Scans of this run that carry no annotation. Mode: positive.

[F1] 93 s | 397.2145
    (272.126 100%)
    (273.128 24%)
    (257.104 15%)
    (190.088 14%)
    (212.108 12%)
    (271.119 12%)
    (168.096 11%)
    (270.865 10%)
    (180.082 10%)
    (235.886 10%)
    (275.932 10%)
    (199.095 10%)
    (212.055 10%)
    (161.055 10%)
    (355.217 10%)
    (141.959 9%)
    (113.975 9%)
    (126.969 9%)

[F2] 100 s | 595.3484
    (470.264 100%)
    (595.349 49%)
    (345.180 46%)
    (344.172 34%)
    (471.275 19%)
    (593.350 14%)
    (591.031 13%)
    (529.645 12%)
    (403.754 12%)
    (347.182 12%)
    (381.145 11%)
    (249.112 11%)
    (155.098 11%)
    (279.061 11%)
    (133.096 10%)
    (424.258 10%)
    (469.417 10%)
    (381.064 10%)

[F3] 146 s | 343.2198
    (343.218 100%)
    (287.122 18%)
    (145.060 17%)
    (310.177 12%)
    (163.077 12%)
    (195.117 12%)
    (231.210 12%)
    (307.205 11%)
    (147.114 11%)
    (197.088 11%)
    (199.136 11%)
    (227.031 11%)
    (168.972 11%)
    (217.111 10%)
    (219.022 10%)
    (269.179 10%)
    (341.217 10%)
    (123.116 10%)

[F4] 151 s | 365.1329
    (365.133 100%)
    (243.096 22%)
    (324.199 15%)
    (232.121 11%)
    (281.308 11%)
    (291.103 11%)
    (250.194 11%)
    (131.973 11%)
    (327.140 11%)
    (280.059 11%)
    (327.219 11%)
    (362.910 11%)
    (208.032 10%)
    (261.162 10%)
    (163.075 10%)
    (323.202 10%)
    (177.010 10%)
    (323.167 10%)

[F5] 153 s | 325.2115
    (325.210 100%)
    (323.196 10%)
    (210.876 9%)
    (251.909 8%)
    (149.024 8%)
    (201.159 7%)
    (310.805 7%)
    (245.158 7%)
    (141.966 7%)
    (140.112 7%)
    (116.966 6%)
    (258.893 6%)
    (93.027 6%)
    (271.808 6%)
    (234.973 6%)
    (247.914 6%)
    (149.132 6%)
    (162.141 6%)

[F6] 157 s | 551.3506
    (551.351 100%)
    (465.239 9%)
    (345.241 8%)
    (549.411 8%)
    (327.238 7%)
    (178.952 7%)
    (301.145 7%)
    (295.170 6%)
    (92.057 6%)
    (244.800 6%)
    (333.147 6%)
    (486.010 6%)
    (479.272 6%)
    (128.068 6%)
    (169.086 6%)
    (199.074 5%)
    (284.216 5%)
    (337.015 5%)

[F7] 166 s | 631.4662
    (327.227 100%)
    (328.231 41%)
    (325.218 12%)
    (265.213 9%)
    (329.239 8%)
    (297.224 7%)
    (321.242 7%)
    (162.073 7%)
    (345.867 7%)
    (280.263 7%)
    (311.252 6%)
    (371.166 6%)
    (305.250 6%)
    (475.009 6%)
    (345.165 6%)
    (283.262 5%)
    (325.171 5%)
    (249.146 5%)

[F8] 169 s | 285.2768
    (283.197 100%)
    (201.057 90%)
    (187.108 89%)
    (133.100 85%)
    (173.095 65%)
    (163.111 59%)
    (143.081 54%)
    (95.084 53%)
    (115.965 52%)
    (173.129 52%)
    (159.119 52%)
    (163.140 52%)
    (202.058 50%)
    (199.151 50%)
    (201.122 49%)
    (167.140 48%)
    (97.064 47%)
    (213.161 47%)

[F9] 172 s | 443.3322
    (443.331 100%)
    (441.310 19%)
    (275.089 12%)
    (368.162 12%)
    (399.307 11%)
    (220.057 11%)
    (381.365 11%)
    (273.150 11%)
    (318.130 11%)
    (131.082 11%)
    (134.977 11%)
    (330.266 10%)
    (403.284 10%)
    (179.146 10%)
    (255.041 10%)
    (331.962 10%)
    (115.958 10%)
    (203.105 10%)

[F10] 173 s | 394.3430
    (394.343 100%)
    (349.226 15%)
    (299.001 10%)
    (146.099 10%)
    (322.258 10%)
    (134.098 9%)
    (155.109 8%)
    (269.066 8%)
    (152.074 8%)
    (185.007 8%)
    (144.090 7%)
    (243.149 7%)
    (116.982 7%)
    (303.150 7%)
    (326.302 7%)
    (152.995 7%)
    (209.078 7%)
    (242.904 7%)

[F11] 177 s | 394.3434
    (394.345 100%)
    (134.095 15%)
    (185.011 10%)
    (358.727 9%)
    (309.814 9%)
    (349.232 8%)
    (237.145 8%)
    (137.135 8%)
    (189.005 8%)
    (145.015 7%)
    (347.225 7%)
    (355.159 7%)
    (324.257 7%)
    (173.012 7%)
    (226.114 7%)
    (107.089 7%)
    (237.216 7%)
    (150.030 7%)

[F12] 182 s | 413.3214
    (413.321 100%)
    (411.482 16%)
    (410.462 15%)
    (135.967 13%)
    (121.100 12%)
    (138.131 11%)
    (313.183 11%)
    (119.082 11%)
    (284.810 11%)
    (198.092 11%)
    (269.794 11%)
    (367.335 11%)
    (371.297 10%)
    (199.030 10%)
    (350.214 10%)
    (411.353 10%)
    (164.976 10%)
    (303.217 10%)

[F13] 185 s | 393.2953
    (149.024 100%)
    (393.290 19%)
    (313.163 18%)
    (130.995 18%)
    (170.997 17%)
    (167.035 16%)
    (199.021 13%)
    (184.982 13%)
    (173.016 12%)
    (213.052 11%)
    (159.026 11%)
    (156.979 10%)
    (185.008 10%)
    (162.904 8%)
    (190.007 8%)
    (95.878 8%)
    (391.250 8%)
    (181.050 8%)

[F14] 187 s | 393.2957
    (149.023 100%)
    (189.006 23%)
    (158.995 18%)
    (174.989 18%)
    (181.049 16%)
    (167.032 16%)
    (145.013 16%)
    (185.013 15%)
    (150.027 14%)
    (140.991 13%)
    (257.104 13%)
    (170.994 12%)
    (349.233 12%)
    (157.014 11%)
    (313.165 11%)
    (156.979 11%)
    (175.988 10%)
    (331.170 10%)

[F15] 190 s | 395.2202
    (189.005 100%)
    (173.009 66%)
    (185.010 59%)
    (170.995 54%)
    (174.991 51%)
    (184.984 48%)
    (158.993 47%)
    (199.025 42%)
    (313.167 38%)
    (187.002 35%)
    (167.036 35%)
    (176.985 34%)
    (331.174 34%)
    (139.998 32%)
    (209.081 28%)
    (199.001 28%)
    (195.065 26%)
    (203.019 26%)

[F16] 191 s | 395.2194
    (158.994 100%)
    (174.989 99%)
    (184.986 90%)
    (185.011 80%)
    (173.009 77%)
    (170.993 73%)
    (190.998 69%)
    (313.163 63%)
    (189.005 63%)
    (331.174 56%)
    (156.981 54%)
    (186.982 54%)
    (176.986 52%)
    (126.967 41%)
    (142.999 41%)
    (187.027 41%)
    (199.023 39%)
    (213.039 35%)

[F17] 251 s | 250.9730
    (115.959 100%)
    (133.969 22%)
    (185.930 17%)
    (190.931 14%)
    (168.011 13%)
    (97.991 12%)
    (116.965 11%)
    (193.971 11%)
    (113.964 11%)
    (145.927 10%)
    (186.910 10%)
    (111.972 10%)
    (202.939 10%)
    (218.101 10%)
    (117.070 9%)
    (167.912 9%)
    (91.063 9%)
    (149.099 9%)

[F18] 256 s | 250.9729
    (115.960 100%)
    (133.967 28%)
    (116.963 20%)
    (97.993 19%)
    (113.963 14%)
    (196.930 12%)
    (156.972 11%)
    (45.958 11%)
    (118.932 10%)
    (150.945 10%)
    (225.860 10%)
    (206.973 10%)
    (98.992 10%)
    (114.961 10%)
    (129.904 10%)
    (175.008 10%)
    (118.015 9%)
    (134.094 9%)

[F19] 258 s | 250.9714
    (115.960 100%)
    (133.969 49%)
    (152.949 19%)
    (118.001 17%)
    (188.984 16%)
    (117.961 16%)
    (156.885 15%)
    (168.921 15%)
    (206.917 13%)
    (113.962 11%)
    (134.971 11%)
    (151.008 10%)
    (180.894 10%)
    (166.979 10%)
    (191.941 10%)
    (205.935 10%)
    (166.004 10%)
    (210.905 10%)

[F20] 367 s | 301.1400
    (284.293 100%)
    (285.296 42%)
    (105.065 27%)
    (285.183 26%)
    (196.958 25%)
    (159.071 25%)
    (102.090 24%)
    (259.284 23%)
    (217.033 22%)
    (106.086 22%)
    (132.037 22%)
    (149.986 22%)
    (205.142 22%)
    (218.030 22%)
    (177.088 21%)
    (195.117 21%)
    (282.284 21%)
    (109.096 21%)

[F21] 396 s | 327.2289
    (327.229 100%)
    (325.211 17%)
    (238.887 6%)
    (230.876 6%)
    (241.878 6%)
    (245.881 5%)
    (233.893 5%)
    (215.888 5%)
    (261.896 4%)
    (243.875 4%)
    (158.976 4%)
    (235.897 3%)
    (180.966 3%)
    (105.069 3%)
    (189.000 3%)
    (206.974 3%)
    (258.859 3%)
    (135.121 3%)

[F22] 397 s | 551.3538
    (551.358 100%)
    (323.259 14%)
    (398.288 13%)
    (187.068 13%)
    (139.129 13%)
    (289.980 13%)
    (301.142 12%)
    (323.211 12%)
    (105.077 12%)
    (157.015 11%)
    (314.208 11%)
    (142.035 11%)
    (303.130 11%)
    (185.026 11%)
    (272.938 11%)
    (377.228 11%)
    (410.073 11%)
    (510.166 11%)

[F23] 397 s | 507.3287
    (507.328 100%)
    (505.327 11%)
    (417.948 11%)
    (225.902 10%)
    (279.160 10%)
    (444.155 10%)
    (185.210 10%)
    (200.095 10%)
    (230.113 9%)
    (324.829 9%)
    (285.143 9%)
    (235.167 9%)
    (284.774 9%)
    (288.280 9%)
    (290.173 9%)
    (234.920 9%)
    (425.840 9%)
    (125.967 8%)

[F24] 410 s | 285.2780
    (159.116 100%)
    (171.114 87%)
    (210.884 86%)
    (139.110 82%)
    (177.128 75%)
    (109.104 69%)
    (147.114 63%)
    (175.150 60%)
    (145.100 59%)
    (161.096 58%)
    (131.082 56%)
    (183.114 56%)
    (163.116 53%)
    (159.079 49%)
    (115.966 48%)
    (169.099 47%)
    (201.129 45%)
    (187.115 45%)

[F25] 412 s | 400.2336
    (146.018 100%)
    (356.335 87%)
    (159.001 84%)
    (287.100 84%)
    (219.180 82%)
    (170.988 80%)
    (246.063 80%)
    (190.998 76%)
    (300.676 76%)
    (337.169 76%)
    (175.984 75%)
    (380.346 75%)
    (156.980 73%)
    (217.101 72%)
    (250.098 72%)
    (141.992 71%)
    (330.817 71%)
    (168.018 70%)

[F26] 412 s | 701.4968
    (327.225 100%)
    (373.230 89%)
    (328.226 28%)
    (374.238 24%)
    (351.258 10%)
    (421.083 10%)
    (375.109 10%)
    (327.270 9%)
    (375.185 9%)
    (241.179 8%)
    (473.150 8%)
    (495.338 7%)
    (343.232 7%)
    (185.078 7%)
    (374.278 7%)
    (527.004 7%)
    (565.002 7%)
    (104.912 6%)

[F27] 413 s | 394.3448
    (394.346 100%)
    (134.095 34%)
    (167.036 17%)
    (355.220 13%)
    (201.094 12%)
    (217.052 12%)
    (203.015 12%)
    (370.185 11%)
    (109.098 11%)
    (245.072 11%)
    (179.003 11%)
    (191.031 10%)
    (227.066 10%)
    (350.252 10%)
    (223.151 10%)
    (349.235 10%)
    (189.044 10%)
    (273.175 10%)

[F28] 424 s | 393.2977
    (149.023 100%)
    (174.994 30%)
    (189.005 26%)
    (167.035 23%)
    (143.002 20%)
    (184.984 20%)
    (203.020 20%)
    (115.965 18%)
    (195.066 17%)
    (134.100 16%)
    (391.216 16%)
    (145.016 14%)
    (150.029 14%)
    (125.046 13%)
    (215.894 13%)
    (391.328 13%)
    (171.984 13%)
    (335.145 13%)

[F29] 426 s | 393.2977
    (149.024 100%)
    (158.993 26%)
    (121.031 25%)
    (199.003 19%)
    (184.986 18%)
    (130.998 16%)
    (174.990 16%)
    (116.970 14%)
    (126.968 14%)
    (167.033 12%)
    (115.865 12%)
    (150.033 12%)
    (170.996 11%)
    (145.019 11%)
    (181.053 11%)
    (230.017 10%)
    (160.980 10%)
    (116.946 10%)

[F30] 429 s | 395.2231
    (174.991 100%)
    (173.010 84%)
    (158.996 63%)
    (184.983 63%)
    (199.021 54%)
    (170.994 53%)
    (189.006 49%)
    (116.973 47%)
    (160.989 36%)
    (313.169 35%)
    (185.010 34%)
    (156.980 33%)
    (187.025 33%)
    (349.184 32%)
    (176.985 30%)
    (186.982 29%)
    (181.053 29%)
    (167.035 26%)

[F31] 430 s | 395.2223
    (185.009 100%)
    (158.994 92%)
    (174.992 90%)
    (170.996 86%)
    (184.984 82%)
    (331.177 68%)
    (173.010 60%)
    (189.007 60%)
    (313.169 49%)
    (181.051 42%)
    (167.036 42%)
    (176.987 42%)
    (199.000 41%)
    (157.013 39%)
    (199.023 39%)
    (115.965 38%)
    (160.990 37%)
    (142.998 36%)

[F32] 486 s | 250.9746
    (115.960 100%)
    (133.968 34%)
    (170.953 16%)
    (132.905 14%)
    (116.961 12%)
    (188.874 12%)
    (117.958 11%)
    (161.015 11%)
    (227.953 11%)
    (97.993 10%)
    (118.988 10%)
    (232.905 10%)
    (134.976 10%)
    (174.909 10%)
    (180.093 10%)
    (196.064 10%)
    (201.944 10%)
    (206.976 10%)

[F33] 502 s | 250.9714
    (115.960 100%)
    (133.970 34%)
    (185.924 17%)
    (113.964 16%)
    (117.960 16%)
    (152.947 13%)
    (205.943 12%)
    (167.914 9%)
    (86.028 9%)
    (117.980 8%)
    (152.984 8%)
    (187.863 8%)
    (134.975 8%)
    (97.974 8%)
    (179.890 8%)
    (208.952 8%)
    (178.895 8%)
    (212.134 8%)

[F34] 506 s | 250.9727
    (115.959 100%)
    (133.969 42%)
    (113.963 30%)
    (116.958 15%)
    (115.991 15%)
    (151.982 14%)
    (185.925 12%)
    (177.912 11%)
    (168.919 11%)
    (99.987 11%)
    (152.944 10%)
    (117.959 9%)
    (141.959 8%)
    (200.232 7%)
    (203.939 7%)
    (149.931 7%)
    (156.891 7%)
    (134.972 6%)

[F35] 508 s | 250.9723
    (115.959 100%)
    (133.970 37%)
    (117.959 14%)
    (113.965 10%)
    (208.946 9%)
    (167.916 9%)
    (114.963 7%)
    (123.114 7%)
    (175.879 7%)
    (156.873 7%)
    (170.964 7%)
    (153.993 6%)
    (187.008 6%)
    (215.181 6%)
    (115.882 6%)
    (211.983 6%)
    (189.019 6%)
    (129.945 6%)

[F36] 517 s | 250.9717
    (115.959 100%)
    (133.970 44%)
    (114.965 15%)
    (113.963 14%)
    (185.930 11%)
    (176.840 11%)
    (223.129 10%)
    (216.060 10%)
    (134.973 9%)
    (149.906 9%)
    (159.982 9%)
    (112.148 9%)
    (87.114 9%)
    (167.925 9%)
    (232.844 8%)
    (119.876 8%)
    (131.984 8%)
    (208.947 8%)

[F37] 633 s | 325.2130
    (325.213 100%)
    (211.882 18%)
    (243.886 16%)
    (246.871 15%)
    (149.133 15%)
    (121.997 13%)
    (220.875 13%)
    (224.205 13%)
    (233.895 13%)
    (228.037 12%)
    (251.898 12%)
    (232.868 11%)
    (114.096 11%)
    (235.201 11%)
    (323.206 11%)
    (95.084 11%)
    (173.138 11%)
    (121.109 11%)

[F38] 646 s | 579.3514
    (579.353 100%)
    (327.231 26%)
    (576.431 14%)
    (279.240 11%)
    (227.067 10%)
    (146.100 10%)
    (170.994 10%)
    (280.098 9%)
    (164.915 8%)
    (145.985 8%)
    (217.192 8%)
    (535.254 8%)
    (213.073 8%)
    (500.310 8%)
    (177.957 7%)
    (210.870 7%)
    (360.206 7%)
    (190.948 7%)

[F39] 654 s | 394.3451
    (394.347 100%)
    (134.095 22%)
    (150.029 17%)
    (184.076 13%)
    (174.988 12%)
    (217.046 12%)
    (301.214 11%)
    (322.256 11%)
    (243.051 11%)
    (189.008 11%)
    (352.162 10%)
    (123.128 10%)
    (323.265 10%)
    (257.056 9%)
    (98.965 9%)
    (152.996 9%)
    (272.117 9%)
    (263.089 9%)

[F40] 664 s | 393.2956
    (149.024 100%)
    (393.293 14%)
    (313.164 13%)
    (141.011 13%)
    (150.026 12%)
    (173.007 11%)
    (347.240 9%)
    (270.051 9%)
    (149.049 9%)
    (196.141 9%)
    (203.024 9%)
    (218.015 9%)
    (177.046 8%)
    (331.177 8%)
    (130.961 8%)
    (135.928 8%)
    (198.998 8%)
    (332.807 8%)

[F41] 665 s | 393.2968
    (149.023 100%)
    (174.987 25%)
    (158.996 21%)
    (199.021 20%)
    (323.260 16%)
    (185.011 16%)
    (189.009 16%)
    (173.006 15%)
    (349.199 15%)
    (181.049 14%)
    (170.977 10%)
    (313.174 10%)
    (209.087 10%)
    (141.029 10%)
    (145.013 10%)
    (152.968 9%)
    (213.039 9%)
    (208.917 9%)

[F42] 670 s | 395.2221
    (174.991 100%)
    (170.995 88%)
    (173.009 83%)
    (158.996 64%)
    (185.009 54%)
    (313.168 51%)
    (189.004 46%)
    (184.987 42%)
    (191.000 35%)
    (203.020 32%)
    (176.985 30%)
    (131.001 30%)
    (116.980 30%)
    (209.085 29%)
    (156.979 28%)
    (153.019 26%)
    (147.012 26%)
    (160.991 26%)

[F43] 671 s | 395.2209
    (174.991 100%)
    (189.004 88%)
    (173.009 84%)
    (170.994 77%)
    (184.986 72%)
    (331.177 68%)
    (158.995 55%)
    (116.975 52%)
    (313.165 50%)
    (186.980 49%)
    (187.022 48%)
    (167.035 37%)
    (195.066 36%)
    (191.003 35%)
    (130.999 34%)
    (349.188 33%)
    (115.964 31%)
    (315.158 31%)

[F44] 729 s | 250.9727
    (115.961 100%)
    (117.961 15%)
    (174.900 14%)
    (99.986 14%)
    (116.972 11%)
    (133.971 11%)
    (143.060 10%)
    (223.902 10%)
    (209.939 9%)
    (167.918 9%)
    (151.980 9%)
    (97.992 9%)
    (138.008 9%)
    (170.924 8%)
    (170.956 8%)
    (183.990 8%)
    (188.964 8%)
    (206.915 8%)

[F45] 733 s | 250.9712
    (115.959 100%)
    (133.970 48%)
    (99.986 29%)
    (114.963 20%)
    (167.922 17%)
    (116.960 16%)
    (97.990 14%)
    (115.910 14%)
    (170.956 13%)
    (154.035 13%)
    (113.966 12%)
    (134.976 12%)
    (189.148 11%)
    (149.940 11%)
    (117.960 11%)
    (185.929 11%)
    (168.923 10%)
    (186.927 10%)

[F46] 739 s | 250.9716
    (115.959 100%)
    (113.963 15%)
    (203.938 15%)
    (97.992 14%)
    (116.960 14%)
    (117.958 10%)
    (152.944 10%)
    (126.108 10%)
    (124.085 10%)
    (167.914 9%)
    (215.896 9%)
    (235.866 9%)
    (51.962 9%)
    (143.881 9%)
    (185.920 9%)
    (226.965 9%)
    (114.965 9%)
    (164.902 9%)

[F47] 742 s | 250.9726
    (115.960 100%)
    (133.971 33%)
    (203.937 24%)
    (116.966 16%)
    (113.963 14%)
    (191.916 13%)
    (226.060 13%)
    (97.991 10%)
    (152.949 10%)
    (190.937 10%)
    (95.092 10%)
    (146.971 10%)
    (205.011 10%)
    (191.011 9%)
    (235.887 9%)
    (185.934 9%)
    (99.986 9%)
    (151.975 9%)

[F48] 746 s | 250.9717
    (115.959 100%)
    (133.971 49%)
    (113.965 29%)
    (164.999 12%)
    (198.925 10%)
    (149.908 10%)
    (187.917 10%)
    (97.994 9%)
    (196.933 8%)
    (117.957 8%)
    (116.954 8%)
    (208.944 8%)
    (159.970 8%)
    (177.914 8%)
    (95.084 8%)
    (224.928 8%)
    (97.967 7%)
    (143.079 7%)

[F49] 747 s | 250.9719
    (115.959 100%)
    (133.969 44%)
    (170.963 12%)
    (117.993 12%)
    (117.961 11%)
    (167.913 10%)
    (185.923 10%)
    (116.961 10%)
    (169.912 10%)
    (203.939 9%)
    (113.963 9%)
    (216.888 7%)
    (192.902 7%)
    (204.119 7%)
    (178.920 7%)
    (227.959 7%)
    (237.833 6%)
    (126.969 6%)

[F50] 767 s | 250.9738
    (115.959 100%)
    (113.965 21%)
    (167.915 21%)
    (186.935 19%)
    (133.971 17%)
    (185.923 15%)
    (149.909 13%)
    (145.014 12%)
    (98.960 12%)
    (131.050 12%)
    (177.901 12%)
    (118.919 11%)
    (181.049 11%)
    (209.018 11%)
    (152.949 11%)
    (143.084 10%)
    (103.951 10%)
    (186.910 10%)

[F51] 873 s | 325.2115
    (325.211 100%)
    (215.890 51%)
    (149.021 43%)
    (261.893 37%)
    (220.871 32%)
    (117.958 25%)
    (233.896 23%)
    (143.995 20%)
    (251.905 20%)
    (210.879 18%)
    (109.101 17%)
    (100.967 17%)
    (162.990 16%)
    (217.890 16%)
    (121.043 16%)
    (323.204 16%)
    (243.882 15%)
    (140.002 14%)

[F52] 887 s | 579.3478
    (579.348 100%)
    (301.135 22%)
    (343.225 16%)
    (351.245 14%)
    (184.076 13%)
    (297.243 13%)
    (95.010 12%)
    (178.110 12%)
    (311.091 11%)
    (328.231 11%)
    (511.809 11%)
    (442.286 11%)
    (469.282 11%)
    (207.134 10%)
    (162.904 10%)
    (295.052 10%)
    (327.174 10%)
    (327.084 10%)

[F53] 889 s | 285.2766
    (215.889 100%)
    (95.087 91%)
    (283.201 75%)
    (201.127 73%)
    (105.071 72%)
    (143.084 72%)
    (157.100 70%)
    (229.153 57%)
    (269.224 56%)
    (235.895 53%)
    (203.886 53%)
    (210.882 47%)
    (161.131 44%)
    (135.083 44%)
    (117.961 43%)
    (129.076 42%)
    (160.091 40%)
    (211.141 40%)

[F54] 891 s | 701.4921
    (327.225 100%)
    (373.229 96%)
    (328.230 25%)
    (374.233 20%)
    (371.156 10%)
    (436.005 7%)
    (373.190 7%)
    (371.250 7%)
    (351.252 6%)
    (370.212 6%)
    (311.293 5%)
    (368.136 5%)
    (276.016 5%)
    (371.210 5%)
    (380.163 5%)
    (699.975 5%)
    (209.058 5%)
    (207.188 5%)

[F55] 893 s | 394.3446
    (394.345 100%)
    (134.097 11%)
    (322.243 9%)
    (167.989 8%)
    (184.985 8%)
    (175.070 8%)
    (155.092 8%)
    (313.168 8%)
    (118.981 7%)
    (155.970 7%)
    (158.995 7%)
    (379.296 7%)
    (197.139 7%)
    (133.106 7%)
    (324.376 7%)
    (353.244 7%)
    (245.187 6%)
    (149.022 6%)

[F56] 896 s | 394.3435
    (394.344 100%)
    (134.094 15%)
    (174.989 12%)
    (173.004 12%)
    (170.996 10%)
    (200.015 9%)
    (135.103 9%)
    (192.119 9%)
    (323.265 9%)
    (392.234 8%)
    (135.119 8%)
    (365.141 8%)
    (247.236 8%)
    (342.887 8%)
    (281.182 8%)
    (367.207 8%)
    (281.079 7%)
    (289.289 7%)

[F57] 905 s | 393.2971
    (149.022 100%)
    (189.005 42%)
    (167.035 28%)
    (173.013 25%)
    (176.998 23%)
    (184.981 22%)
    (131.002 21%)
    (393.292 20%)
    (171.983 19%)
    (156.979 19%)
    (150.025 18%)
    (170.996 17%)
    (185.008 15%)
    (179.016 14%)
    (367.197 14%)
    (358.886 13%)
    (174.991 13%)
    (209.083 12%)

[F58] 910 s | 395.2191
    (174.988 100%)
    (173.010 86%)
    (170.993 71%)
    (189.004 68%)
    (158.993 59%)
    (130.999 49%)
    (184.984 45%)
    (145.012 33%)
    (313.165 31%)
    (190.999 31%)
    (187.025 30%)
    (185.010 29%)
    (199.026 29%)
    (160.988 28%)
    (199.000 28%)
    (187.002 27%)
    (176.984 27%)
    (333.172 25%)

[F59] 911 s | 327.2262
    (327.227 100%)
    (233.897 69%)
    (220.869 47%)
    (192.871 46%)
    (243.874 42%)
    (115.966 29%)
    (210.879 26%)
    (235.894 25%)
    (238.880 23%)
    (232.867 22%)
    (202.884 21%)
    (116.972 21%)
    (215.888 20%)
    (228.888 20%)
    (217.885 19%)
    (243.882 19%)
    (186.988 19%)
    (202.861 19%)

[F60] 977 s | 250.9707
    (133.968 100%)
    (115.959 99%)
    (116.963 31%)
    (113.963 25%)
    (114.963 19%)
    (117.960 17%)
    (150.911 16%)
    (201.882 13%)
    (188.969 12%)
    (205.923 11%)
    (216.156 11%)
    (188.894 11%)
    (172.887 11%)
    (168.986 11%)
    (116.010 10%)
    (222.853 10%)
    (216.911 10%)
    (134.989 9%)

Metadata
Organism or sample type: Homo sapiens
MS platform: maXis
Study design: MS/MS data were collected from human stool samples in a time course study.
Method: maXis instrument, MS/MS
Material: stool
Project: Human Stool Study from Human Stool
Accession: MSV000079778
